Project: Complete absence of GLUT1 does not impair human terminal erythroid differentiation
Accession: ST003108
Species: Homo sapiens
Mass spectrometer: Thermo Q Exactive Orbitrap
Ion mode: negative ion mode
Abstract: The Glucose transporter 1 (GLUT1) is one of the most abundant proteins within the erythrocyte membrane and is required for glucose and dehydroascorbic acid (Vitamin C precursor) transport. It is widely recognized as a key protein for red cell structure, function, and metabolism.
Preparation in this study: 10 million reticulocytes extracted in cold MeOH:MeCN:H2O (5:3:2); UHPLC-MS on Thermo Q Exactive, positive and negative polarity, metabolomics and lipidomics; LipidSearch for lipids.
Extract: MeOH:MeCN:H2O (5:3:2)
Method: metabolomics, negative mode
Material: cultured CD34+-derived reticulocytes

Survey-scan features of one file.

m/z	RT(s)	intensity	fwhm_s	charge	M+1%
168.9881	173	2.1e4	74	-	-
149.9932	173	1.4e4	8	-	-
99.0436	173	9.8e3	5	-	-
240.0766	173	9.7e3	5	-	-
127.0386	173	9.2e3	15	-	-
112.0137	173	9.2e3	2	-	-
279.1870	173	8.8e3	8	-	-
144.1098	173	8.6e3	7	-	-
161.0443	173	8.5e3	10	-	-
101.0592	173	8.0e3	4	-	-
677.4494	173	7.6e3	5	-	-
118.8982	174	3.9e4	3	-	-
723.4790	174	2.4e4	7	-	-
431.2107	174	2.2e4	6	-	-
125.8987	174	1.2e4	3	-	-
192.9257	174	1.1e4	8	-	-
253.0928	174	9.5e3	4	-	-
171.0651	174	9.4e3	2	-	-
79.9558	174	9.3e3	45	-	-
299.1493	174	8.2e3	9	-	-
168.9982	174	8.1e3	6	-	-
409.2714	174	7.2e3	2	-	-
158.9742	174	2.6e4	29	-	-
131.9888	174	2.3e4	4	-	-
242.1757	174	2.1e4	7	-	-
133.9903	174	1.9e4	8	-	-
152.8853	174	1.7e4	9	-	-
353.1996	174	1.7e4	14	-	-
154.9643	174	1.1e4	6	-	-
411.1692	174	9.3e3	11	-	-
98.9703	174	7.9e3	7	-	-
224.0314	174	7.5e3	6	-	-
68.0125	174	6.9e3	7	-	-
248.9728	175	2.7e4	12	-	-
441.2630	175	4.6e4	7	1	24
483.2780	175	3.9e4	4	-	-
821.6465	175	3.8e4	5	1	46
397.2541	175	3.8e4	6	-	-
755.5263	175	3.6e4	5	1	47
309.1742	175	3.3e4	7	-	-
866.4645	175	2.9e4	2	1	56
598.4971	175	2.9e4	3	1	36
848.4532	175	2.8e4	3	1	45
529.2797	175	2.7e4	4	1	29
427.2185	175	2.6e4	3	-	-
199.0061	175	2.1e4	7	-	-
796.5125	175	2.1e4	4	1	37
665.3165	175	2.1e4	3	-	-
137.9853	175	2.0e4	7	-	-
457.2577	175	2.0e4	4	-	-
138.8944	175	1.9e4	4	-	-
850.4672	175	1.9e4	7	-	-
822.4382	175	1.8e4	3	-	-
741.4977	175	1.8e4	4	-	-
731.4362	175	1.4e4	6	-	-
911.4562	175	1.2e4	5	-	-
261.0253	175	1.2e4	3	-	-
596.3477	175	1.1e4	8	-	-
446.2413	175	1.0e4	4	-	-
397.2262	175	9.6e3	5	-	-
214.8586	175	7.3e3	7	-	-
196.0277	175	7.1e3	4	-	-
569.3283	175	5.0e4	5	1	45
180.0325	175	4.4e4	7	-	-
791.5430	175	2.6e4	21	-	-
647.3057	175	2.4e4	5	1	33
655.4569	175	2.3e4	7	-	-
195.9050	175	2.0e4	7	-	-
515.2812	175	2.0e4	4	-	-
513.3576	175	2.0e4	7	-	-
864.5751	175	9.6e3	2	-	-
335.0211	175	6.9e3	4	-	-
729.6251	176	3.3e4	2	1	53
323.2204	176	2.3e4	3	-	-
605.3978	176	2.1e4	3	1	47
313.1915	176	1.5e4	2	-	-
215.0320	176	1.3e4	8	-	-
399.2512	176	1.2e4	5	-	-
897.8120	176	1.2e4	1	1	77
747.5171	176	7.5e3	4	-	-
243.1233	176	7.3e3	7	-	-
287.1136	176	7.1e3	7	-	-
111.0072	176	6.1e3	4	-	-
351.2203	176	6.6e4	3	1	17
301.2382	176	4.5e4	2	1	28
511.4725	176	2.9e4	1	-	-
337.2361	176	2.2e4	1	-	-
495.3180	176	1.2e4	3	-	-
127.0750	176	8.8e3	6	-	-
613.5590	176	8.4e3	2	-	-
353.1634	177	1.8e4	3	-	-
371.1528	177	1.5e4	3	-	-
236.0957	177	1.3e4	8	-	-
118.0031	177	8.8e3	4	-	-
243.1597	177	8.8e3	7	-	-
403.3092	178	4.7e4	2	-	-
122.9742	178	2.0e4	18	-	-
261.0254	178	1.1e4	4	-	-
327.1803	178	8.9e3	6	-	-
337.2054	178	8.5e3	10	-	-
